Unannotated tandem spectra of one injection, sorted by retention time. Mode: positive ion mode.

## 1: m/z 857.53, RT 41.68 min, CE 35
| m/z | rel. int. |
|---|---|
| 317.41 | 5 |
| 597.47 | 100 |
| 598.54 | 5 |

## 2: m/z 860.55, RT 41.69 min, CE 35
| m/z | rel. int. |
|---|---|
| 337.45 | 3 |
| 597.75 | 5 |
| 598.76 | 27 |
| 599.56 | 100 |
| 600.61 | 30 |

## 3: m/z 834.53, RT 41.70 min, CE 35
| m/z | rel. int. |
|---|---|
| 313.37 | 3 |
| 317.34 | 8 |
| 573.46 | 100 |
| 574.51 | 23 |

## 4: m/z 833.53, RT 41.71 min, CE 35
| m/z | rel. int. |
|---|---|
| 313.40 | 3 |
| 317.36 | 7 |
| 573.45 | 100 |

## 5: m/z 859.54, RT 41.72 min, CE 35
| m/z | rel. int. |
|---|---|
| 317.25 | 3 |
| 337.38 | 2 |
| 597.50 | 56 |
| 598.70 | 54 |
| 599.52 | 100 |
| 600.51 | 6 |

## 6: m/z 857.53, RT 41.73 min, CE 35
| m/z | rel. int. |
|---|---|
| 317.40 | 4 |
| 597.53 | 100 |
| 598.63 | 8 |

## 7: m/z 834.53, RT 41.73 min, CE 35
| m/z | rel. int. |
|---|---|
| 313.39 | 4 |
| 317.35 | 9 |
| 573.47 | 100 |
| 574.50 | 18 |

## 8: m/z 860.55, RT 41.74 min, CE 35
| m/z | rel. int. |
|---|---|
| 337.55 | 4 |
| 597.60 | 5 |
| 598.83 | 33 |
| 599.60 | 100 |
| 600.54 | 34 |

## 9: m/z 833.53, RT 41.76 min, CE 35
| m/z | rel. int. |
|---|---|
| 313.33 | 4 |
| 317.39 | 6 |
| 573.47 | 100 |

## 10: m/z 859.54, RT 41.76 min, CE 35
| m/z | rel. int. |
|---|---|
| 317.31 | 3 |
| 337.39 | 4 |
| 597.56 | 44 |
| 598.57 | 37 |
| 599.54 | 100 |
| 600.52 | 5 |

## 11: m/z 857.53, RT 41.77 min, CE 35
| m/z | rel. int. |
|---|---|
| 317.37 | 2 |
| 337.49 | 2 |
| 597.45 | 100 |
| 598.53 | 7 |

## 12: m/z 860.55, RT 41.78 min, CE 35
| m/z | rel. int. |
|---|---|
| 597.56 | 6 |
| 598.78 | 29 |
| 599.56 | 100 |
| 600.57 | 28 |

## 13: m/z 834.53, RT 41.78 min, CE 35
| m/z | rel. int. |
|---|---|
| 313.41 | 2 |
| 317.32 | 8 |
| 573.47 | 100 |
| 574.47 | 26 |

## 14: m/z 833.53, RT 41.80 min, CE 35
| m/z | rel. int. |
|---|---|
| 313.43 | 5 |
| 317.35 | 11 |
| 554.88 | 2 |
| 573.50 | 100 |

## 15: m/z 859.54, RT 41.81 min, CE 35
| m/z | rel. int. |
|---|---|
| 317.28 | 2 |
| 597.48 | 49 |
| 598.53 | 38 |
| 599.54 | 100 |
| 600.58 | 3 |
| 839.62 | 2 |
| 841.30 | 2 |

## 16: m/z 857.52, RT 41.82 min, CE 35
| m/z | rel. int. |
|---|---|
| 283.09 | 2 |
| 317.33 | 4 |
| 597.47 | 100 |
| 598.65 | 6 |

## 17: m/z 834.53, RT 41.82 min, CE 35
| m/z | rel. int. |
|---|---|
| 313.51 | 3 |
| 317.38 | 10 |
| 573.48 | 100 |
| 574.59 | 24 |
| 815.47 | 2 |

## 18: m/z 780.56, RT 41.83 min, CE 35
| m/z | rel. int. |
|---|---|
| 223.09 | 15 |
| 283.33 | 17 |
| 310.06 | 16 |
| 343.12 | 20 |
| 376.51 | 47 |
| 411.68 | 32 |
| 498.20 | 30 |
| 500.39 | 40 |
| 501.57 | 100 |
| 502.72 | 13 |
| 503.57 | 35 |
| 511.62 | 14 |
| 518.45 | 62 |
| 543.55 | 19 |
| 548.00 | 66 |
| 597.39 | 30 |
| 617.59 | 18 |
| 667.04 | 19 |
| 681.43 | 24 |
| 683.48 | 14 |
| 708.84 | 18 |
| 730.57 | 25 |
| 735.07 | 14 |
| 742.41 | 18 |
| 743.76 | 36 |
| 747.40 | 16 |
| 761.51 | 27 |
| 763.52 | 36 |

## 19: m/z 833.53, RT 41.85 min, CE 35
| m/z | rel. int. |
|---|---|
| 313.35 | 3 |
| 317.42 | 7 |
| 573.46 | 100 |

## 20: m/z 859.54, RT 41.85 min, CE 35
| m/z | rel. int. |
|---|---|
| 317.31 | 2 |
| 597.51 | 54 |
| 598.49 | 35 |
| 599.49 | 100 |
| 600.50 | 4 |

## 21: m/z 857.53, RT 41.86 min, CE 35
| m/z | rel. int. |
|---|---|
| 283.23 | 2 |
| 317.33 | 3 |
| 597.50 | 100 |
| 598.64 | 7 |

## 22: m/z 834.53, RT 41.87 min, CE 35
| m/z | rel. int. |
|---|---|
| 313.44 | 4 |
| 317.31 | 10 |
| 573.49 | 100 |
| 574.51 | 20 |

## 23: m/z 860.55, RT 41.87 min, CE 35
| m/z | rel. int. |
|---|---|
| 337.44 | 2 |
| 597.61 | 6 |
| 598.74 | 29 |
| 599.54 | 100 |
| 600.54 | 31 |

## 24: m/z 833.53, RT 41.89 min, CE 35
| m/z | rel. int. |
|---|---|
| 313.25 | 2 |
| 317.26 | 10 |
| 573.44 | 100 |

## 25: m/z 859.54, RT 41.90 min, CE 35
| m/z | rel. int. |
|---|---|
| 317.24 | 2 |
| 337.45 | 2 |
| 597.57 | 46 |
| 598.57 | 36 |
| 599.48 | 100 |
| 600.61 | 5 |

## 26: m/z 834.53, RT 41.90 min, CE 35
| m/z | rel. int. |
|---|---|
| 313.40 | 2 |
| 317.34 | 9 |
| 573.48 | 100 |
| 574.51 | 24 |

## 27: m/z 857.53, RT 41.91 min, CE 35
| m/z | rel. int. |
|---|---|
| 317.25 | 4 |
| 337.38 | 2 |
| 597.49 | 100 |
| 598.58 | 7 |

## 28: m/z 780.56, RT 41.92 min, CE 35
| m/z | rel. int. |
|---|---|
| 365.32 | 33 |
| 375.83 | 61 |
| 387.24 | 28 |
| 456.41 | 21 |
| 500.29 | 100 |
| 502.42 | 57 |
| 503.31 | 19 |
| 505.13 | 21 |
| 517.44 | 24 |
| 519.31 | 18 |
| 520.24 | 61 |
| 521.31 | 84 |
| 553.29 | 84 |
| 595.73 | 32 |
| 597.20 | 74 |
| 597.82 | 45 |
| 598.68 | 81 |
| 610.80 | 55 |
| 653.84 | 37 |
| 667.42 | 85 |
| 688.61 | 23 |
| 697.59 | 22 |
| 724.41 | 23 |
| 731.48 | 32 |
| 743.88 | 24 |
| 745.23 | 62 |
| 747.40 | 83 |
| 761.61 | 36 |

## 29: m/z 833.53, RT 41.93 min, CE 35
| m/z | rel. int. |
|---|---|
| 313.41 | 3 |
| 317.37 | 9 |
| 573.41 | 100 |

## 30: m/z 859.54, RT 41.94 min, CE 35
| m/z | rel. int. |
|---|---|
| 317.31 | 3 |
| 319.46 | 2 |
| 337.31 | 3 |
| 597.51 | 51 |
| 598.55 | 40 |
| 599.54 | 100 |
| 600.55 | 5 |

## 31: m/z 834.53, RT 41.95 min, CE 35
| m/z | rel. int. |
|---|---|
| 313.38 | 3 |
| 317.33 | 7 |
| 573.51 | 100 |
| 574.49 | 22 |

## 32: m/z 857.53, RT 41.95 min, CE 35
| m/z | rel. int. |
|---|---|
| 317.24 | 4 |
| 597.48 | 100 |
| 598.63 | 6 |

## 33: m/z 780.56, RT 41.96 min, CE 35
| m/z | rel. int. |
|---|---|
| 323.14 | 50 |
| 353.21 | 43 |
| 361.56 | 26 |
| 364.01 | 27 |
| 447.44 | 72 |
| 477.44 | 30 |
| 500.13 | 30 |
| 500.75 | 75 |
| 502.45 | 84 |
| 519.90 | 32 |
| 520.51 | 69 |
| 549.44 | 30 |
| 573.73 | 24 |
| 575.79 | 29 |
| 598.63 | 26 |
| 620.03 | 42 |
| 649.74 | 50 |
| 651.23 | 35 |
| 667.48 | 67 |
| 695.48 | 30 |
| 718.46 | 40 |
| 724.73 | 64 |
| 725.66 | 61 |
| 745.62 | 50 |
| 748.10 | 40 |
| 761.46 | 33 |
| 762.64 | 77 |
| 763.53 | 100 |

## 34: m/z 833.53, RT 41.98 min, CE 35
| m/z | rel. int. |
|---|---|
| 313.31 | 2 |
| 317.36 | 11 |
| 573.41 | 100 |

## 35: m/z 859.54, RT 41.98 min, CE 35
| m/z | rel. int. |
|---|---|
| 337.45 | 3 |
| 579.39 | 2 |
| 597.49 | 48 |
| 598.48 | 46 |
| 599.50 | 100 |
| 600.57 | 6 |

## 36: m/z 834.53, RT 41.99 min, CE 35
| m/z | rel. int. |
|---|---|
| 313.43 | 4 |
| 317.36 | 9 |
| 573.49 | 100 |
| 574.57 | 19 |

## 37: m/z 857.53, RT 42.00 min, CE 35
| m/z | rel. int. |
|---|---|
| 335.50 | 2 |
| 595.46 | 2 |
| 597.53 | 100 |
| 598.66 | 3 |
| 839.31 | 2 |

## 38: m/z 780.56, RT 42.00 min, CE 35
| m/z | rel. int. |
|---|---|
| 270.52 | 29 |
| 291.37 | 19 |
| 313.49 | 20 |
| 375.82 | 19 |
| 457.75 | 29 |
| 500.74 | 70 |
| 502.38 | 70 |
| 505.51 | 19 |
| 518.35 | 51 |
| 520.47 | 30 |
| 539.14 | 34 |
| 595.03 | 21 |
| 595.81 | 24 |
| 597.87 | 36 |
| 601.80 | 31 |
| 614.29 | 17 |
| 617.43 | 20 |
| 634.39 | 75 |
| 640.49 | 43 |
| 651.46 | 29 |
| 667.74 | 59 |
| 684.84 | 84 |
| 703.76 | 17 |
| 747.10 | 100 |
| 760.57 | 38 |
| 761.49 | 50 |
| 762.63 | 80 |
| 763.49 | 48 |

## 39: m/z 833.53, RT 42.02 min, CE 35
| m/z | rel. int. |
|---|---|
| 313.38 | 3 |
| 317.45 | 8 |
| 573.48 | 100 |

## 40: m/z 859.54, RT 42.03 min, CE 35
| m/z | rel. int. |
|---|---|
| 337.39 | 3 |
| 597.55 | 44 |
| 598.55 | 43 |
| 599.53 | 100 |
| 600.60 | 5 |

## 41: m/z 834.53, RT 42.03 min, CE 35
| m/z | rel. int. |
|---|---|
| 317.35 | 9 |
| 573.45 | 100 |
| 574.52 | 24 |

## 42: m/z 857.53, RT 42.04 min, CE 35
| m/z | rel. int. |
|---|---|
| 317.20 | 7 |
| 597.48 | 100 |
| 598.52 | 6 |

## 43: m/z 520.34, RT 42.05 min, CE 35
| m/z | rel. int. |
|---|---|
| 184.20 | 44 |
| 185.19 | 2 |
| 502.38 | 100 |
| 503.38 | 25 |

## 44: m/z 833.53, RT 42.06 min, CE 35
| m/z | rel. int. |
|---|---|
| 313.37 | 5 |
| 317.40 | 11 |
| 553.81 | 2 |
| 573.45 | 100 |

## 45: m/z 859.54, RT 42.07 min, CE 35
| m/z | rel. int. |
|---|---|
| 317.31 | 3 |
| 337.29 | 3 |
| 597.53 | 49 |
| 598.50 | 43 |
| 599.48 | 100 |
| 600.56 | 6 |

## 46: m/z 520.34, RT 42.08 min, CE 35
| m/z | rel. int. |
|---|---|
| 184.19 | 41 |
| 502.41 | 100 |
| 503.41 | 23 |

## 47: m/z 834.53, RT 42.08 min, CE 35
| m/z | rel. int. |
|---|---|
| 313.47 | 3 |
| 317.43 | 8 |
| 573.46 | 100 |
| 574.52 | 21 |

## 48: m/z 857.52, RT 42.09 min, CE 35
| m/z | rel. int. |
|---|---|
| 283.16 | 2 |
| 317.30 | 3 |
| 595.57 | 2 |
| 597.48 | 100 |
| 598.55 | 6 |

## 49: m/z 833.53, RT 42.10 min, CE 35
| m/z | rel. int. |
|---|---|
| 313.50 | 3 |
| 317.38 | 10 |
| 496.45 | 3 |
| 573.49 | 100 |

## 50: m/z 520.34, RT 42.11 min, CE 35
| m/z | rel. int. |
|---|---|
| 184.21 | 44 |
| 185.21 | 3 |
| 502.42 | 100 |
| 503.47 | 27 |

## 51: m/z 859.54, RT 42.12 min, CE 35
| m/z | rel. int. |
|---|---|
| 317.22 | 3 |
| 337.76 | 3 |
| 597.53 | 48 |
| 598.48 | 38 |
| 599.52 | 100 |
| 600.43 | 5 |

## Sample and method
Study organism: Glycine max
Acquired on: LTQ-FT (Thermo Fisher Scientific)
Run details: cultivar: Tanbakuro; tissue: green seed; organism: Glycine max
Data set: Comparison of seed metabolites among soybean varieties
